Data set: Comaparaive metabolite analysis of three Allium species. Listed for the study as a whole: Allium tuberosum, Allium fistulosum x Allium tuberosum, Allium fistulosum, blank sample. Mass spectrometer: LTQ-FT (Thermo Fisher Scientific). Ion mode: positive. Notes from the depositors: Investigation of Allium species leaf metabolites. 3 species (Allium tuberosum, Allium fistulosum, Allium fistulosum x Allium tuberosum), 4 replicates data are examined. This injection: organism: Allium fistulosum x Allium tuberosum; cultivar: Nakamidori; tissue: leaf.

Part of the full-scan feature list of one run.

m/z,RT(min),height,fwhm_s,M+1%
718.468,44.82,5.9e4,13,49
477.280,44.85,4.4e4,33,-
660.425,44.85,4.4e4,13,-
702.472,44.85,2.9e4,12,-
810.886,44.85,2.1e4,15,-
810.937,44.91,3.1e4,59,-
1139.619,44.91,2.4e4,25,-
717.528,44.91,1.8e4,61,-
810.341,44.91,1.6e4,57,-
634.410,44.94,9.2e4,11,36
694.468,44.94,3.9e4,12,-
755.560,44.98,6.1e4,76,-
382.030,44.98,3.2e4,57,-
934.581,44.98,2.2e4,36,57
810.454,44.98,1.6e4,74,-
609.292,45.01,1.1e5,38,-
942.568,45.01,4.6e4,57,87
1268.222,45.01,3.7e4,62,87
754.573,45.01,1.8e4,61,-
376.032,45.04,4.3e4,34,-
1015.533,45.04,1.7e4,32,-
611.159,45.04,1.6e4,19,-
935.083,45.07,3.0e4,27,-
941.624,45.07,2.6e4,80,-
541.275,45.07,1.7e4,27,-
464.125,45.07,1.6e4,72,-
512.274,45.07,1.6e4,27,-
266.233,45.07,1.6e4,15,-
758.544,45.10,1.5e4,21,-
463.137,45.13,4.1e4,127,-
753.538,45.17,6.3e4,62,-
610.296,45.17,3.5e4,32,-
753.569,45.17,3.4e4,13,-
1140.661,45.20,8.2e4,104,-
632.526,45.20,2.3e4,78,-
915.565,45.23,1.7e4,25,-
916.589,45.26,2.4e4,68,-
593.507,45.29,3.6e4,61,-
946.651,45.29,2.3e4,58,-
477.280,45.33,4.2e4,28,-
1123.646,45.33,3.4e4,110,-
754.541,45.33,2.9e4,61,-
380.028,45.33,2.8e4,34,-
932.610,45.33,2.4e4,77,-
591.519,45.33,1.5e4,67,-
591.490,45.36,5.7e4,87,43
463.125,45.36,5.5e4,21,-
1038.663,45.36,1.7e4,19,-
934.641,45.39,2.9e4,66,-
311.995,45.39,2.1e4,43,-
1139.658,45.42,1.1e5,146,-
583.416,45.42,8.3e4,11,49
618.430,45.42,7.8e4,11,38
1141.664,45.42,3.5e4,101,-
601.416,45.42,2.8e4,11,-
810.875,45.42,1.6e4,32,-
617.422,45.45,2.0e4,36,-
1495.687,45.45,1.7e4,23,-
753.584,45.45,1.6e4,87,-
249.206,45.51,3.2e4,141,-
1124.650,45.54,2.2e4,52,-
592.493,45.54,1.9e4,33,-
391.105,45.54,1.6e4,134,-
1125.690,45.58,3.9e4,126,41
953.561,45.58,3.7e4,34,84
464.125,45.58,2.0e4,28,-
1140.621,45.58,1.6e4,32,55
389.117,45.64,4.7e4,17,-
614.498,45.64,3.8e4,13,-
610.296,45.64,3.1e4,16,-
1280.219,45.64,2.5e4,42,-
945.575,45.67,2.8e4,32,101
976.555,45.67,1.7e4,62,-
481.158,45.67,1.7e4,57,-
496.258,45.70,5.4e4,53,-
957.630,45.70,1.8e4,57,-
488.272,45.73,5.6e4,19,-
775.466,45.73,1.8e4,20,-
852.811,45.76,2.2e4,26,115
954.647,45.76,1.7e4,15,-
463.125,45.79,6.0e4,18,-
308.001,45.79,4.9e4,117,-
954.574,45.79,2.0e4,35,-
915.586,45.79,1.9e4,20,-
1312.628,45.79,1.7e4,24,-
758.545,45.79,1.5e4,19,-
965.056,45.82,8.0e4,64,45
853.479,45.82,2.9e4,22,-
447.252,45.82,2.4e4,26,-
1278.715,45.85,3.8e4,37,-
958.073,45.85,2.5e4,35,-
937.617,45.88,5.8e4,24,-
776.560,45.91,5.0e4,80,-
776.513,45.91,3.7e4,41,26
613.441,45.91,2.3e4,22,57
496.761,45.94,4.0e4,51,-
382.030,45.94,3.8e4,58,-
758.555,45.94,3.4e4,98,49
464.125,45.94,2.2e4,26,-
955.599,45.94,2.0e4,81,-
964.554,45.97,9.2e4,69,66
335.259,45.97,3.4e4,62,-
551.427,46.01,8.5e4,69,-
488.273,46.01,7.4e4,77,72
666.437,46.01,6.6e4,13,31
389.117,46.01,5.5e4,15,-
760.579,46.01,3.2e4,66,-
1021.663,46.01,2.1e4,70,-
775.509,46.04,7.9e4,29,-
757.529,46.04,6.0e4,67,-
378.029,46.04,5.2e4,52,-
616.494,46.04,2.1e4,42,-
612.291,46.04,1.6e4,33,-
964.054,46.07,2.8e4,51,-
1099.649,46.07,2.4e4,20,-
517.773,46.07,1.6e4,22,-
236.184,46.10,1.1e5,18,-
463.126,46.10,6.8e4,53,-
613.505,46.10,5.6e4,77,-
1007.648,46.10,4.3e4,94,-
382.030,46.10,3.7e4,9,-
937.640,46.10,2.7e4,60,-
1118.692,46.10,2.6e4,40,-
610.214,46.10,2.1e4,18,-
757.561,46.10,1.9e4,62,-
463.138,46.13,4.2e4,36,-
959.577,46.13,3.8e4,73,-
1120.737,46.13,3.3e4,60,-
1102.745,46.13,1.8e4,22,-
655.515,46.16,5.9e4,69,-
707.440,46.16,3.2e4,9,-
686.190,46.16,1.9e4,68,-
1433.357,46.16,1.9e4,20,-
1165.677,46.16,1.5e4,26,-
956.567,46.19,5.1e4,78,119
758.557,46.19,3.8e4,49,-
537.160,46.19,2.6e4,26,-
1312.632,46.19,2.2e4,35,-
701.400,46.19,2.0e4,15,-
612.211,46.19,1.7e4,36,-
480.284,46.19,1.6e4,15,-
391.109,46.22,1.0e5,174,-
775.556,46.22,9.6e4,84,-
956.627,46.22,4.0e4,93,-
495.760,46.22,2.8e4,79,-
938.535,46.22,2.2e4,26,-
315.094,46.22,2.2e4,31,-
641.574,46.22,2.2e4,40,-
611.159,46.22,1.9e4,61,-
595.474,46.25,6.0e4,58,37
1261.704,46.25,2.7e4,60,91
782.573,46.25,2.7e4,71,-
464.125,46.25,2.1e4,36,-
1102.670,46.25,2.1e4,40,-
742.199,46.25,2.1e4,38,-
617.423,46.25,1.6e4,16,-
1132.746,46.28,1.0e5,103,-
784.589,46.28,6.2e4,257,-
309.998,46.28,4.6e4,73,-
775.570,46.28,3.8e4,82,-
1102.705,46.31,1.0e5,171,37
954.594,46.31,2.8e4,101,-
790.251,46.31,2.1e4,42,-
1314.628,46.31,2.1e4,53,-
968.610,46.31,2.1e4,26,-
758.530,46.31,2.0e4,53,-
756.557,46.34,4.0e4,58,-
1101.666,46.34,3.1e4,44,-
812.511,46.34,2.9e4,7,-
614.508,46.34,2.4e4,73,-
489.276,46.34,2.1e4,16,-
381.036,46.37,5.5e4,49,-
389.117,46.37,4.8e4,26,-
1279.718,46.37,3.8e4,80,-
938.555,46.37,3.6e4,26,-
775.468,46.37,2.5e4,64,-
654.499,46.37,1.8e4,62,-
777.563,46.37,1.7e4,51,-
783.578,46.37,1.7e4,24,-
654.490,46.37,1.6e4,11,-
614.499,46.40,6.6e4,46,-
957.571,46.40,4.4e4,55,-
785.592,46.40,3.5e4,71,-
1280.218,46.40,2.1e4,27,-
938.643,46.40,1.6e4,84,-
519.132,46.40,1.6e4,99,-
832.574,46.40,1.5e4,29,-
465.128,46.43,1.0e5,156,-
308.001,46.43,4.6e4,31,-
552.430,46.43,4.1e4,62,-
776.512,46.43,3.8e4,44,-
615.481,46.43,2.7e4,58,-
613.442,46.43,2.3e4,38,-
541.282,46.43,1.9e4,29,-
619.438,46.46,3.8e4,11,-
776.574,46.46,2.1e4,66,-
1119.696,46.46,2.1e4,60,-
949.081,46.46,1.8e4,11,-
537.142,46.49,4.3e4,141,-
551.417,46.49,1.8e4,51,-
